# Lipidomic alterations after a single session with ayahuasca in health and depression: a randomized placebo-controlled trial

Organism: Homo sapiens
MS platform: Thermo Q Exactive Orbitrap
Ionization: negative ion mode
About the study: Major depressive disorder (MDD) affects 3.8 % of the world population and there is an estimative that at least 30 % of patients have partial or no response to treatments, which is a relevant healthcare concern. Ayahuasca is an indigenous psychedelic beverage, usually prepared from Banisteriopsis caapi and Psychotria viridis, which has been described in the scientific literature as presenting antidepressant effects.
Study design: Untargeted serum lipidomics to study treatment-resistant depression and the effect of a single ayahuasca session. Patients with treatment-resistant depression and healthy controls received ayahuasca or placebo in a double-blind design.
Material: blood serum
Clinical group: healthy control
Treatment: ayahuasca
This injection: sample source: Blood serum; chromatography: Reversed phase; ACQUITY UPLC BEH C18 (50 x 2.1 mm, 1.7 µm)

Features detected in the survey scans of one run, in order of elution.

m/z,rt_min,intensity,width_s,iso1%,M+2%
327.2541,9.96,1.4e5,15,-,-
330.9471,9.96,1.1e5,9,-,-
209.9342,9.96,1.0e5,6,-,-
471.2803,9.97,1.6e5,5,-,-
387.3301,9.97,1.2e5,11,-,-
347.1714,9.97,1.1e5,7,-,-
448.3356,9.97,8.6e4,4,-,-
345.1920,9.98,1.0e5,5,-,-
141.0113,9.99,2.6e5,27,-,-
584.3839,9.99,2.4e5,10,-,-
653.5837,9.99,2.3e5,14,-,-
301.0105,9.99,1.6e5,6,-,-
287.9116,9.99,1.5e5,14,-,-
516.9352,9.99,1.1e5,8,-,-
301.1292,9.99,1.1e5,5,-,-
389.2184,9.99,1.0e5,12,-,-
664.3806,10.00,2.6e5,11,-,-
217.0899,10.00,1.7e5,6,-,-
141.0123,10.00,1.6e5,8,-,-
371.1708,10.00,1.3e5,15,-,-
248.0799,10.00,1.3e5,6,-,-
159.1026,10.00,1.2e5,5,-,-
180.0666,10.02,1.6e5,33,-,-
155.1078,10.02,1.2e5,7,-,-
200.1738,10.03,1.5e5,14,-,-
461.2396,10.03,1.4e5,6,-,-
289.1294,10.03,1.2e5,5,-,-
137.0275,10.04,4.4e5,33,-,-
213.0155,10.04,1.3e5,35,-,-
112.0015,10.04,1.3e5,9,-,-
113.0608,10.04,1.3e5,5,-,-
178.1237,10.04,1.0e5,5,-,-
313.9310,10.05,3.0e5,62,-,-
298.2469,10.05,1.5e5,5,-,-
182.9886,10.05,1.4e5,7,-,-
393.1712,10.05,1.2e5,11,-,-
268.9015,10.06,1.7e5,5,-,-
194.9887,10.06,1.3e5,19,-,-
659.5499,10.06,1.2e5,7,-,-
178.0954,10.06,1.2e5,6,-,-
239.1288,10.08,1.8e5,53,-,-
412.9505,10.08,1.7e5,31,-,-
203.9827,10.08,1.5e5,9,-,-
407.2829,10.09,1.9e5,12,-,-
271.2282,10.09,1.6e5,25,-,-
677.6086,10.09,1.4e5,12,-,-
245.9970,10.10,1.6e5,10,-,-
317.1969,10.10,1.5e5,30,-,-
621.3011,10.11,4.3e5,6,-,-
640.2659,10.11,4.0e5,7,-,-
257.1031,10.11,1.7e5,43,-,-
509.3159,10.11,1.7e5,15,-,-
503.2873,10.11,1.5e5,4,-,-
403.2337,10.11,1.4e5,15,-,-
227.0925,10.11,1.3e5,6,-,-
437.0253,10.12,2.5e5,19,-,-
259.1552,10.12,2.1e5,56,-,-
403.1969,10.12,2.0e5,19,-,-
283.1917,10.12,2.0e5,35,-,-
389.1818,10.12,2.0e5,14,-,-
401.2182,10.12,2.0e5,14,-,-
157.0505,10.12,1.7e5,14,-,-
259.1188,10.12,1.7e5,14,-,-
255.1240,10.12,1.6e5,25,-,-
225.1134,10.14,1.7e5,6,-,-
200.1738,10.14,1.7e5,14,-,-
359.0843,10.14,1.6e5,10,-,-
371.2076,10.14,1.2e5,6,-,-
689.5577,10.15,4.5e5,7,-,-
828.2823,10.15,3.7e5,7,73,-
381.3376,10.15,3.4e5,19,-,-
681.3016,10.15,3.4e5,7,-,-
819.3125,10.15,3.3e5,4,-,-
762.6004,10.15,3.1e5,8,-,-
319.0338,10.15,2.9e5,6,-,-
531.2845,10.15,2.8e5,11,-,-
327.2541,10.15,2.2e5,4,-,-
644.3574,10.15,2.2e5,19,-,-
879.2797,10.15,2.2e5,5,-,-
521.2780,10.15,2.0e5,5,-,-
538.3061,10.15,1.8e5,10,-,-
637.3061,10.15,1.7e5,6,-,-
217.1081,10.15,1.7e5,61,-,-
429.2491,10.15,1.7e5,8,-,-
113.0609,10.15,1.7e5,4,-,-
453.3952,10.15,1.6e5,19,-,-
192.1395,10.15,1.6e5,16,-,-
717.3377,10.15,1.6e5,6,-,-
537.6763,10.15,1.3e5,6,-,-
345.1922,10.15,1.2e5,6,-,-
447.3335,10.16,4.4e5,16,-,-
621.5824,10.16,3.3e5,15,-,-
449.0982,10.16,2.5e5,30,-,-
357.1920,10.16,2.2e5,26,-,-
275.1503,10.16,2.0e5,6,-,-
487.2903,10.16,1.8e5,9,-,-
473.2797,10.16,1.6e5,9,-,-
315.1811,10.16,1.4e5,8,-,-
318.0365,10.17,4.0e5,17,-,-
389.0766,10.17,3.5e5,41,-,-
329.1607,10.17,2.5e5,33,-,-
572.8231,10.17,2.4e5,11,-,-
377.0038,10.17,2.3e5,9,-,-
354.0136,10.17,1.7e5,13,-,-
433.2079,10.17,1.5e5,6,-,-
461.2397,10.17,1.4e5,6,-,-
561.3261,10.18,4.5e5,9,-,-
409.4050,10.18,4.0e5,17,-,-
854.5927,10.18,3.9e5,13,-,-
769.3165,10.18,3.5e5,9,-,-
285.2073,10.18,2.0e5,15,-,-
301.0777,10.18,1.9e5,14,-,-
459.2608,10.18,1.5e5,24,-,-
686.5688,10.20,2.2e5,14,-,-
371.1709,10.20,1.9e5,8,-,-
239.1289,10.20,1.8e5,7,-,-
169.9288,10.21,2.3e5,12,-,-
418.9547,10.21,1.7e5,6,-,-
478.9860,10.21,1.7e5,9,-,-
122.0329,10.21,1.3e5,6,-,-
125.0971,10.22,1.7e5,63,-,-
665.6096,10.22,1.6e5,3,-,-
173.0454,10.22,1.6e5,7,-,-
397.9313,10.22,1.5e5,5,-,-
257.1397,10.24,2.0e5,19,-,-
331.1763,10.24,1.8e5,27,-,-
229.1445,10.24,1.4e5,5,-,-
217.0130,10.25,4.0e5,24,-,-
199.0976,10.25,2.3e5,14,-,-
563.2845,10.25,2.3e5,20,-,-
234.1580,10.25,2.0e5,8,-,-
486.3098,10.25,1.9e5,18,-,-
567.3783,10.27,1.9e5,11,-,-
201.0769,10.27,1.6e5,48,-,-
141.0110,10.28,3.5e5,12,-,-
101.0608,10.28,2.3e5,72,-,-
215.1290,10.28,1.4e5,4,-,-
216.9178,10.29,2.1e5,26,-,-
391.3157,10.29,2.1e5,8,-,-
512.8554,10.29,2.0e5,10,-,-
441.0183,10.29,1.9e5,12,-,-
146.0247,10.29,1.7e5,10,-,-
300.2625,10.29,1.5e5,8,-,-
346.8786,10.29,1.4e5,9,-,-
383.9840,10.30,2.2e5,9,-,-
368.3616,10.30,2.1e5,14,-,-
343.1762,10.30,2.1e5,18,-,-
174.9924,10.30,1.7e5,13,-,-
301.1293,10.30,1.7e5,17,-,-
257.1032,10.30,1.6e5,6,-,-
922.5799,10.30,1.4e5,7,-,-
213.0257,10.32,3.2e5,103,-,-
287.0447,10.32,2.6e5,22,-,-
711.3039,10.32,2.2e5,17,-,-
378.0587,10.32,2.1e5,8,-,-
168.0197,10.32,1.9e5,70,-,-
376.8912,10.34,2.3e5,21,-,-
537.2918,10.34,2.2e5,9,-,-
245.1029,10.34,2.0e5,6,-,-
202.9969,10.34,1.9e5,66,-,-
469.3115,10.34,1.8e5,24,-,-
465.0400,10.34,1.6e5,7,-,-
358.9622,10.34,1.6e5,5,-,-
209.9691,10.34,1.5e5,5,-,-
619.3500,10.35,2.5e5,6,-,-
766.3429,10.35,1.9e5,4,-,-
536.3888,10.35,1.7e5,6,-,-
141.0224,10.36,2.9e5,66,-,-
674.9246,10.36,1.9e5,9,-,-
141.0223,10.38,4.5e5,32,-,-
315.9274,10.38,3.9e5,37,-,-
973.7840,10.38,3.8e5,4,47,-
302.9990,10.38,3.6e5,56,-,-
597.2178,10.38,2.8e5,6,-,-
837.3259,10.38,2.5e5,7,-,-
243.1238,10.38,2.4e5,27,-,-
465.4309,10.38,2.3e5,20,-,-
306.0268,10.38,2.3e5,12,-,-
440.9498,10.38,2.0e5,4,-,-
352.8468,10.38,1.9e5,6,-,-
360.8790,10.38,1.9e5,9,-,-
200.9451,10.39,3.0e5,23,-,-
228.2050,10.39,2.8e5,9,-,-
759.5658,10.39,2.8e5,6,-,-
183.0330,10.39,2.5e5,33,-,-
256.9461,10.40,3.9e5,46,-,-
252.9789,10.40,2.4e5,12,-,-
332.8839,10.40,2.4e5,8,-,-
369.3011,10.40,2.2e5,25,-,-
203.0297,10.40,2.1e5,24,-,-
361.1870,10.40,2.1e5,4,-,-
445.2436,10.40,1.5e5,5,-,-
650.7991,10.41,2.2e5,12,-,-
144.1110,10.41,2.2e5,20,-,-
770.3147,10.41,2.0e5,7,-,-
276.9431,10.42,4.7e5,37,-,-
768.3160,10.42,4.0e5,13,-,-
416.8845,10.42,2.3e5,7,-,-
456.9345,10.42,2.1e5,9,-,-
156.9441,10.44,4.0e5,20,-,-
804.2628,10.44,3.1e5,12,-,-
819.3131,10.44,2.7e5,9,-,-
592.9211,10.44,2.5e5,12,-,-
354.9256,10.44,2.2e5,4,-,-
621.0014,10.44,2.0e5,6,-,-
283.1915,10.44,1.9e5,12,-,-
372.8865,10.45,3.6e5,9,-,-
338.9136,10.45,3.4e5,32,-,-
209.9342,10.45,2.9e5,20,-,-
661.6140,10.45,2.5e5,10,-,-
476.9080,10.45,2.2e5,4,-,-
371.8685,10.45,2.0e5,4,-,-
697.3279,10.45,1.7e5,3,-,-
603.3236,10.45,1.6e5,5,-,-
765.3413,10.46,4.0e5,15,-,-
602.3104,10.46,3.6e5,16,-,-
471.2815,10.46,2.6e5,26,-,-
157.0506,10.46,2.6e5,16,-,-
382.9153,10.46,2.5e5,6,-,-
360.0170,10.46,2.5e5,16,-,-
468.8369,10.46,2.5e5,18,-,-
346.8785,10.46,2.1e5,6,-,-
314.9157,10.47,3.7e5,29,-,-
442.9799,10.47,3.3e5,39,-,-
512.8387,10.47,2.5e5,4,-,-
769.3168,10.47,1.9e5,12,-,-
663.6296,10.48,4.1e5,6,-,-
294.8885,10.48,3.5e5,33,-,-
334.9929,10.48,3.2e5,28,-,-
328.8847,10.48,3.0e5,43,-,-
491.2460,10.48,3.0e5,48,-,-
402.9975,10.48,2.5e5,4,-,-
389.1817,10.48,2.3e5,12,-,-
168.0197,10.48,2.3e5,9,-,-
276.9590,10.48,2.0e5,3,-,-
390.8433,10.48,1.5e5,4,-,-
520.2421,10.49,4.7e5,31,-,-
688.3116,10.49,3.8e5,36,-,-
733.5662,10.49,3.2e5,18,-,-
332.8839,10.49,2.8e5,19,-,-
216.9889,10.49,2.5e5,4,-,-
318.0368,10.49,2.4e5,4,-,-
500.9164,10.49,2.2e5,15,-,-
448.9968,10.51,4.2e5,36,-,-
336.9521,10.51,4.1e5,41,-,-
203.9908,10.51,3.1e5,47,-,-
676.2922,10.51,3.0e5,29,-,-
235.9537,10.51,3.0e5,8,-,-
391.3064,10.51,2.5e5,6,-,-
331.1400,10.51,2.4e5,6,-,-
300.2627,10.51,2.2e5,3,-,-
141.0532,10.51,2.1e5,13,-,-
255.9489,10.52,4.4e5,36,-,-
412.9504,10.52,4.0e5,51,-,-
643.3556,10.52,3.8e5,34,-,-
550.8399,10.52,3.5e5,43,-,-
334.9386,10.52,3.2e5,28,-,-
512.8561,10.52,2.9e5,13,-,-
478.9855,10.52,2.7e5,30,-,-
416.9418,10.52,2.6e5,16,-,-
375.2027,10.52,2.6e5,6,-,-
375.2938,10.52,2.4e5,27,-,-
124.8490,10.52,2.0e5,9,-,-
659.3712,10.53,4.4e5,18,-,-
350.8503,10.53,4.0e5,33,-,-
686.5691,10.53,3.6e5,18,-,-
561.4525,10.53,3.4e5,11,-,-
314.9806,10.53,3.3e5,19,-,-
314.8736,10.53,3.2e5,19,-,-
304.9643,10.53,3.0e5,34,-,-
711.3424,10.53,2.9e5,11,-,-
759.5655,10.53,2.9e5,6,-,-
301.0108,10.53,2.9e5,22,-,-
156.9984,10.53,2.7e5,30,-,-
216.9177,10.53,2.6e5,58,-,-
664.6337,10.53,2.6e5,4,-,-
300.9123,10.53,2.5e5,23,-,-
487.2903,10.53,2.2e5,19,-,-
537.0151,10.53,1.8e5,6,-,-
196.9943,10.54,4.4e5,47,-,-
141.0112,10.54,4.3e5,31,-,-
291.0077,10.54,4.1e5,41,-,-
563.2798,10.54,3.8e5,17,-,-
209.0044,10.54,3.3e5,44,-,-
556.8570,10.54,3.1e5,24,-,-
313.9311,10.54,2.8e5,29,-,-
437.0255,10.54,2.8e5,20,-,-
217.0879,10.54,2.6e5,51,-,-
465.5767,10.54,2.0e5,10,-,-
751.3047,10.54,2.0e5,6,-,-
603.2517,10.55,4.4e5,37,-,-
510.9186,10.55,4.3e5,38,-,-
312.8991,10.55,3.8e5,33,-,-
350.9477,10.55,3.1e5,22,-,-
639.2648,10.55,2.8e5,31,-,-
397.9310,10.55,2.7e5,27,-,-
868.6085,10.55,2.2e5,5,-,-
394.9811,10.57,4.5e5,35,-,-
494.8993,10.57,4.5e5,43,-,-
478.9339,10.57,4.4e5,43,-,-
299.1498,10.57,3.8e5,21,-,-
254.9067,10.57,3.2e5,6,-,-
187.0976,10.57,2.2e5,8,-,-
421.2036,10.57,1.9e5,8,-,-
621.4738,10.58,4.7e5,13,-,-
535.3860,10.58,4.3e5,29,-,-
621.2078,10.58,3.6e5,32,-,-
257.0521,10.58,2.7e5,7,-,-
306.0268,10.58,2.5e5,11,-,-
568.3531,10.59,4.5e5,28,-,-
355.0108,10.59,4.3e5,69,-,-
667.3159,10.59,3.9e5,23,-,-
445.2584,10.59,3.7e5,23,-,-
396.8765,10.59,3.2e5,42,-,-
697.3275,10.59,3.1e5,11,-,-
407.2826,10.59,3.1e5,21,-,-
472.9171,10.59,3.1e5,36,-,-
717.3387,10.59,2.4e5,8,-,-
572.8768,10.60,4.1e5,36,-,-
711.3039,10.60,3.8e5,23,-,-
492.9623,10.60,3.6e5,17,-,-
428.9154,10.60,3.4e5,46,-,-
328.9590,10.60,3.1e5,44,-,-
592.9215,10.60,2.9e5,27,-,-
649.5049,10.60,2.8e5,4,-,-
268.9016,10.60,2.6e5,29,-,-
643.5552,10.61,4.4e5,45,-,-
285.0263,10.61,3.6e5,58,-,-
676.5243,10.62,3.7e5,6,-,-
353.9296,10.62,3.5e5,26,-,-
693.3395,10.62,3.2e5,18,-,-
437.2765,10.62,2.6e5,6,-,-
381.2624,10.62,2.2e5,6,-,-
749.3302,10.64,4.6e5,29,-,-
275.0263,10.64,2.8e5,24,-,-
376.8915,10.64,2.4e5,7,-,-
396.9830,10.65,3.8e5,51,-,-
325.3114,10.65,3.5e5,8,-,-
557.2999,10.65,3.2e5,23,-,-
511.3307,10.65,3.2e5,28,-,-
435.8611,10.65,2.4e5,8,-,-
203.9826,10.65,2.3e5,13,-,-
203.0297,10.65,2.1e5,8,-,-
468.8369,10.66,2.1e5,9,-,-
531.2843,10.67,4.0e5,42,-,-
156.0013,10.67,3.6e5,48,-,-
750.3043,10.67,3.4e5,20,-,-
608.4535,10.67,3.3e5,3,-,-
818.5919,10.67,2.9e5,30,-,-
418.9548,10.67,2.9e5,28,-,-
621.0018,10.67,2.8e5,20,-,-
761.7032,10.67,2.6e5,6,-,-
101.0608,10.67,2.5e5,7,-,-
113.0609,10.67,2.4e5,13,-,-
276.9588,10.67,2.3e5,8,-,-
141.0533,10.67,2.2e5,5,-,-
186.1136,10.67,2.0e5,6,-,-
255.9608,10.67,1.9e5,8,-,-
743.3357,10.68,3.8e5,16,-,-
709.3455,10.68,3.8e5,6,-,-
769.3667,10.68,3.6e5,12,-,-
405.2678,10.68,2.9e5,8,-,-
466.4713,10.68,2.6e5,11,-,-
378.9851,10.68,2.4e5,25,-,-
241.1447,10.68,2.1e5,7,-,-
567.3778,10.69,3.9e5,23,-,-
496.8905,10.69,3.5e5,32,-,-
703.6612,10.69,2.8e5,6,-,-
259.1553,10.69,2.7e5,17,-,-
140.9722,10.69,2.5e5,33,-,-
803.2629,10.69,2.1e5,4,-,-
243.1603,10.69,2.1e5,5,-,-
844.5112,10.71,4.5e5,4,-,-
492.9621,10.71,3.4e5,31,-,-
396.3927,10.71,3.3e5,6,-,-
483.0018,10.71,3.2e5,33,-,-
415.8870,10.71,2.2e5,8,-,-
551.3628,10.72,4.3e5,31,-,-
705.6765,10.72,4.1e5,11,-,-
417.3224,10.72,3.4e5,24,-,-
280.9790,10.72,2.7e5,11,-,-
661.5260,10.72,2.6e5,19,-,-
633.3265,10.72,2.6e5,4,-,-
701.5371,10.73,3.9e5,3,-,-
627.4764,10.73,3.5e5,4,-,-
150.0018,10.73,2.3e5,11,-,-
875.3016,10.74,4.2e5,20,-,-
873.3031,10.74,4.1e5,21,-,-
416.9418,10.74,3.0e5,16,-,-
305.1607,10.74,3.0e5,7,-,-
433.2077,10.74,2.2e5,5,-,-
360.0171,10.74,2.1e5,12,-,-
276.9683,10.74,2.0e5,6,-,-
254.9066,10.75,2.6e5,8,-,-
275.9714,10.75,2.3e5,11,-,-
653.4920,10.77,4.7e5,6,-,-
838.3277,10.77,4.2e5,24,-,-
416.9758,10.77,4.1e5,33,-,-
549.5256,10.77,3.9e5,30,-,-
654.4954,10.77,3.3e5,4,-,-
